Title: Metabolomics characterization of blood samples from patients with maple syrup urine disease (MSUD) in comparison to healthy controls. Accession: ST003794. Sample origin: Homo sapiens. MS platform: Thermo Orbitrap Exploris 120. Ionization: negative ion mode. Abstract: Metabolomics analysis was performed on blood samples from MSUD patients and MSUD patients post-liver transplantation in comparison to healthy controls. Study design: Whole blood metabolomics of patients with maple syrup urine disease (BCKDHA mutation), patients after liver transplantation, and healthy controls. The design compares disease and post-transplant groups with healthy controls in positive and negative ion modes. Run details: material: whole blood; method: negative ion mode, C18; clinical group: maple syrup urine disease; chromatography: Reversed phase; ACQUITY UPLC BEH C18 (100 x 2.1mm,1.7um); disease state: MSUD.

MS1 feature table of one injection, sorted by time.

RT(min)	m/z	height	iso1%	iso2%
3.54	716.5245	1.0e5	-	-
3.54	857.6104	5.0e4	-	-
3.54	858.5860	4.8e4	-	-
3.54	129.0557	4.8e4	-	-
3.54	893.6805	4.7e4	-	-
3.54	393.1719	4.7e4	-	-
3.54	848.5425	1.2e5	52	-
3.54	341.1090	5.9e4	-	-
3.54	845.6114	5.9e4	-	-
3.54	805.6178	2.1e5	-	-
3.54	796.5498	1.2e5	39	-
3.54	871.6910	9.4e4	-	-
3.54	647.4660	7.4e4	-	-
3.54	672.4979	4.9e4	-	-
3.55	736.5287	3.4e5	-	-
3.55	85.1715	1.3e5	-	-
3.55	695.4658	1.2e5	46	-
3.55	856.6074	8.8e4	-	-
3.55	829.5357	7.9e4	-	-
3.55	85.2830	5.1e4	-	-
3.55	339.3268	4.7e5	-	-
3.55	844.6064	1.4e5	-	-
3.55	780.5667	1.0e5	-	-
3.55	823.6163	8.4e4	-	-
3.55	355.1582	5.0e4	-	-
3.55	779.5993	4.6e4	-	-
3.56	830.5922	7.1e5	52	-
3.56	114.9363	1.2e5	-	-
3.56	508.3498	9.0e4	-	-
3.56	624.5575	4.8e4	-	-
3.56	699.4972	7.5e5	43	8
3.56	737.5334	1.8e5	-	-
3.56	704.6202	1.4e5	-	-
3.56	806.5320	6.7e4	-	-
3.56	703.5116	6.3e4	-	-
3.56	782.4987	5.6e4	-	-
3.56	185.0819	4.7e4	-	-
3.56	729.5636	4.7e4	-	-
3.57	822.6140	1.4e5	-	-
3.57	557.4577	5.2e4	-	-
3.57	775.5967	4.8e4	-	-
3.57	833.5672	4.7e4	-	-
3.57	794.5103	4.5e4	-	-
3.57	778.5953	1.7e5	-	-
3.57	809.5173	1.1e5	-	-
3.57	340.3301	1.1e5	-	-
3.57	173.0819	6.3e4	-	-
3.57	708.5979	5.5e4	-	-
3.57	283.2562	5.1e4	-	-
3.57	891.5696	5.0e4	-	-
3.57	238.9688	4.7e4	-	-
3.57	707.5022	4.5e4	-	-
3.58	702.5077	1.2e5	-	-
3.58	728.5608	8.1e4	-	-
3.58	95.2804	7.7e4	-	-
3.58	435.3148	7.2e4	-	-
3.58	698.5132	4.2e5	43	-
3.58	622.5417	6.2e4	62	-
3.58	181.0718	4.7e4	-	-
3.59	596.5262	2.4e5	43	-
3.59	762.5093	1.7e5	49	-
3.59	116.9209	5.8e4	-	-
3.59	736.4936	1.8e5	44	-
3.59	707.5946	1.1e5	-	-
3.59	850.5608	9.1e4	61	-
3.59	690.6043	6.5e4	-	-
3.59	705.6235	6.2e4	-	-
3.59	114.0244	4.9e4	-	-
3.59	143.0212	4.6e4	-	-
3.59	864.5762	3.1e5	55	17
3.59	174.0020	1.3e5	-	-
3.59	173.0455	6.0e4	-	-
3.59	625.5161	6.0e4	-	-
3.59	183.1027	4.5e4	-	-
3.60	599.5007	2.4e5	34	-
3.60	668.4566	1.2e5	39	-
3.60	582.5105	1.1e5	41	-
3.60	123.9021	9.8e4	-	-
3.60	719.5343	7.0e4	-	-
3.60	939.5217	5.8e4	-	-
3.60	808.5136	2.1e5	-	-
3.60	408.2788	5.2e4	-	-
3.60	345.2821	5.2e4	-	-
3.61	101.9338	5.2e5	6	-
3.61	151.0224	1.2e5	-	-
3.61	719.4663	6.5e4	59	-
3.61	353.3425	6.2e4	-	-
3.61	710.4768	5.1e4	65	-
3.61	115.9207	4.4e5	-	-
3.61	131.9443	3.9e5	-	-
3.61	361.2575	5.9e4	-	-
3.61	171.0276	5.4e4	-	-
3.61	176.0420	4.8e4	-	-
3.62	115.0208	2.2e5	-	-
3.62	165.0381	2.0e5	-	-
3.62	860.5434	1.0e5	48	-
3.62	177.0383	9.7e4	-	-
3.62	144.9235	6.3e4	-	-
3.62	133.0314	2.6e5	-	-
3.62	204.0176	2.2e5	-	-
3.62	143.9914	1.3e5	-	-
3.62	132.0350	7.4e4	-	-
3.62	220.0297	7.1e4	-	-
3.62	158.0315	4.5e4	-	-
3.63	205.0140	2.6e5	-	-
3.63	151.0227	2.1e5	-	-
3.63	158.0122	9.3e4	-	-
3.63	164.0417	7.8e4	-	-
3.63	221.0261	7.1e4	-	-
3.63	175.9513	7.0e4	-	-
3.63	147.9465	6.6e4	-	-
3.63	129.9758	4.9e4	-	-
3.63	119.0329	3.9e5	-	-
3.63	161.9136	2.8e5	-	-
3.63	245.0489	1.0e5	-	-
3.63	222.0237	4.8e4	-	-
3.63	249.0210	4.5e4	-	-
3.63	235.0421	4.5e4	-	-
3.63	246.0453	2.2e5	-	-
3.63	118.0365	2.2e5	-	-
3.63	201.0421	2.1e5	-	-
3.63	165.0384	2.0e5	-	-
3.63	179.0148	1.4e5	-	-
3.63	173.9548	1.4e5	-	-
3.63	114.9363	1.0e5	-	-
3.63	150.0263	8.2e4	-	-
3.63	162.9339	7.6e4	-	-
3.63	215.0421	6.6e4	-	-
3.63	290.0523	6.5e4	-	-
3.63	243.8993	5.7e4	-	-
3.63	290.0696	4.8e4	-	-
3.63	99.9257	4.7e4	-	-
3.64	260.0454	5.5e5	-	-
3.64	174.9512	5.3e5	-	-
3.64	216.0384	5.2e5	-	-
3.64	305.0488	5.2e5	-	-
3.64	276.0538	4.9e5	-	-
3.64	204.9425	4.6e5	-	-
3.64	161.9357	3.5e5	14	-
3.64	277.0501	3.2e5	-	-
3.64	231.0504	2.9e5	-	-
3.64	195.0268	2.4e5	-	-
3.64	247.0417	2.3e5	-	-
3.64	142.9249	1.9e5	-	-
3.64	190.0748	1.8e5	-	-
3.64	274.0610	1.3e5	-	-
3.64	216.0540	1.3e5	-	-
3.64	156.9447	1.2e5	-	-
3.64	178.0184	1.1e5	-	-
3.64	220.0353	9.6e4	-	-
3.64	319.0644	9.1e4	-	-
3.64	321.0571	9.0e4	-	-
3.64	107.0214	8.3e4	-	-
3.64	288.0346	7.8e4	-	-
3.64	114.9493	7.7e4	-	-
3.64	221.0315	7.1e4	-	-
3.64	191.0347	6.9e4	-	-
3.64	215.9218	6.7e4	-	-
3.64	158.0486	6.4e4	-	-
3.64	188.0227	6.0e4	-	-
3.64	141.9286	4.9e4	-	-
3.64	289.0308	4.5e4	-	-
3.64	238.8917	7.7e5	-	-
3.64	306.0452	7.1e5	-	-
3.64	307.0414	3.9e5	-	-
3.64	103.0245	3.2e5	-	-
3.64	275.0574	2.9e5	-	-
3.64	194.0304	2.5e5	-	-
3.64	203.9461	2.4e5	-	-
3.64	304.0524	2.3e5	-	-
3.64	320.0608	1.1e5	-	-
3.64	193.0310	9.8e4	-	-
3.64	189.0191	8.4e4	-	-
3.64	244.9546	7.9e4	-	-
3.64	264.0425	7.1e4	-	-
3.64	121.0312	6.1e4	-	-
3.64	230.9388	5.4e4	-	-
3.64	132.9235	5.4e4	-	-
3.64	265.0388	5.0e4	-	-
3.64	291.0487	4.6e4	-	-
3.65	191.0711	2.3e5	-	-
3.65	176.0199	1.6e5	-	-
3.65	205.0504	1.0e5	-	-
3.65	259.0491	1.0e5	-	-
3.65	193.0340	9.7e4	-	-
3.65	282.8556	9.6e4	-	-
3.65	243.9581	7.4e4	-	-
3.65	303.0560	5.5e4	-	-
3.65	133.0093	4.8e4	-	-
3.65	96.9601	4.6e5	-	-
3.65	177.0555	2.5e5	-	-
3.65	177.0162	1.9e5	-	-
3.65	192.0347	1.2e5	-	-
3.65	238.0374	1.1e5	-	-
3.65	144.0330	1.0e5	-	-
3.65	230.0541	7.5e4	-	-
3.65	524.2995	7.0e4	-	-
3.65	204.0540	6.8e4	-	-
3.65	196.0253	6.2e4	-	-
3.65	287.0381	5.6e4	-	-
